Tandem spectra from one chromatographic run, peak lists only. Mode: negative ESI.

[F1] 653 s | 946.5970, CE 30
130.9445 999

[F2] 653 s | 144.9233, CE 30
100.9341 999

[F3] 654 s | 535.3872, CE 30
489.3772 999

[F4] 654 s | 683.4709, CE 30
126.5367 82; 255.2317 235; 277.2169 999; 461.3865 56

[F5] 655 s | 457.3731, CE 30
331.2599 84; 385.3159 999; 457.3735 305

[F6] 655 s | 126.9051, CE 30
126.9043 999

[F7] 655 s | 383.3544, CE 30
337.3480 999

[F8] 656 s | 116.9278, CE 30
100.9253 999

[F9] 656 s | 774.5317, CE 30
650.5359 221; 738.5594 999

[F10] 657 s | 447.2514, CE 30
279.2343 999

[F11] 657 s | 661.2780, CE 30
152.9944 999; 171.0058 708; 183.4144 164

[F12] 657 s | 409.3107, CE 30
218.4072 129; 409.3121 999

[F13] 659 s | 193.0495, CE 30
133.0295 999

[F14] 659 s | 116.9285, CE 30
100.9260 999

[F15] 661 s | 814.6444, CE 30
410.3665 999

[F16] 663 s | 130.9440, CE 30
100.9337 999

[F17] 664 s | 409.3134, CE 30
335.2408 196; 409.3127 999

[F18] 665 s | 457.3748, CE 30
385.3161 999; 457.3741 190

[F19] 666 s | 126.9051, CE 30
126.9073 999

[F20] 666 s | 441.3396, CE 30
145.0295 701; 441.3374 999

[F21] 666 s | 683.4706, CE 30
255.2341 445; 277.2182 999; 416.6329 127

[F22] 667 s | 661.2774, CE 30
152.9961 907; 157.2081 205; 171.0052 855; 433.2361 999

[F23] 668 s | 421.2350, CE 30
234.9967 999

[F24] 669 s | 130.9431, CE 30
100.9336 999

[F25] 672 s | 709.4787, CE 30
279.2341 999

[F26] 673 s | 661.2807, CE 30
152.9944 864; 171.0058 999; 304.8950 93; 433.2379 311

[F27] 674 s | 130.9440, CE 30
100.9317 999

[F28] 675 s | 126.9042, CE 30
108.6746 999

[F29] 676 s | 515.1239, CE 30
179.0349 859; 191.0565 999; 353.0904 498

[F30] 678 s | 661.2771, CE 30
152.9968 999; 171.0066 834; 433.2354 869; 661.2784 610

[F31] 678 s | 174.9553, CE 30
118.9678 999

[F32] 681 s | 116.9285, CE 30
100.9260 999

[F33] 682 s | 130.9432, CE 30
100.9334 999

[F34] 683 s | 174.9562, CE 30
118.9665 999

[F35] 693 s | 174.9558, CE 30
127.5170 999

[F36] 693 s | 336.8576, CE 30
102.9492 999

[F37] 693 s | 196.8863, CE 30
152.8968 999

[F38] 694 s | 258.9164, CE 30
102.9478 999

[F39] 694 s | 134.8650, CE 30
119.0180 999

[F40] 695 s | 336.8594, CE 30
102.9480 999

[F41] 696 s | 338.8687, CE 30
130.8884 999; 209.4515 449; 209.6209 483

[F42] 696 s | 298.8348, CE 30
126.9043 999

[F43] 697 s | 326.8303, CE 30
102.9476 999

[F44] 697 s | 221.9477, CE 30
101.9402 999

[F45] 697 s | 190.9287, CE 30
102.9491 999

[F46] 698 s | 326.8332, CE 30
102.9488 999; 136.9095 912; 146.9383 192

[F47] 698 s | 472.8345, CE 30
146.9383 999

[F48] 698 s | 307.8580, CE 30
129.8816 999

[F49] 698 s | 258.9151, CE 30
102.9484 999

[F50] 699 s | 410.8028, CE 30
136.4065 999

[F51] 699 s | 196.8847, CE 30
152.8940 999

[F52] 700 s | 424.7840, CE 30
250.8399 613; 250.8480 999

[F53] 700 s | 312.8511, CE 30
120.6734 463; 136.9092 999

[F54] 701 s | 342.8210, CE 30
152.8941 999

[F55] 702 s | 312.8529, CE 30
313.2925 999

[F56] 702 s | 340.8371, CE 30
257.7589 999

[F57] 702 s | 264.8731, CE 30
152.8954 999; 173.1187 212

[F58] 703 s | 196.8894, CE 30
152.8963 999

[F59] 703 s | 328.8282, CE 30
138.9048 999

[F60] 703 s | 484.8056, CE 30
146.9376 999

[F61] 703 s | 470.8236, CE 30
146.9373 999

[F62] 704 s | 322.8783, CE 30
102.9484 999; 146.9379 662

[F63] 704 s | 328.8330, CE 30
138.9057 999

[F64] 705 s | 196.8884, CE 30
152.8934 999

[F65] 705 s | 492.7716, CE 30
290.7982 999

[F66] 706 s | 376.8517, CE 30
146.9384 999

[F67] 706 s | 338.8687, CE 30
102.9475 999; 174.8802 849

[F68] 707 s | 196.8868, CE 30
152.8952 999

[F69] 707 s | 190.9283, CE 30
100.9335 359; 102.9481 999

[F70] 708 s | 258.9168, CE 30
102.9485 999

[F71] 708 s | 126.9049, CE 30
126.9052 999

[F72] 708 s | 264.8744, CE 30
152.8937 999

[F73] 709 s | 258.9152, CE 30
102.9479 999

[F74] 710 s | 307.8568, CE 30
129.8799 999

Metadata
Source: Ipomoea batatas
Acquired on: Shimadzu LCMS-9030
Study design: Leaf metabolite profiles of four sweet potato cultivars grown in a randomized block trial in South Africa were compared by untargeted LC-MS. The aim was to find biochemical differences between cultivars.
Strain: Jane
Method: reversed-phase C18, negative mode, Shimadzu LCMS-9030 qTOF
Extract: 80% methanol
Material: leaves
Sample: sample source: leaves Biological Replication
Dataset: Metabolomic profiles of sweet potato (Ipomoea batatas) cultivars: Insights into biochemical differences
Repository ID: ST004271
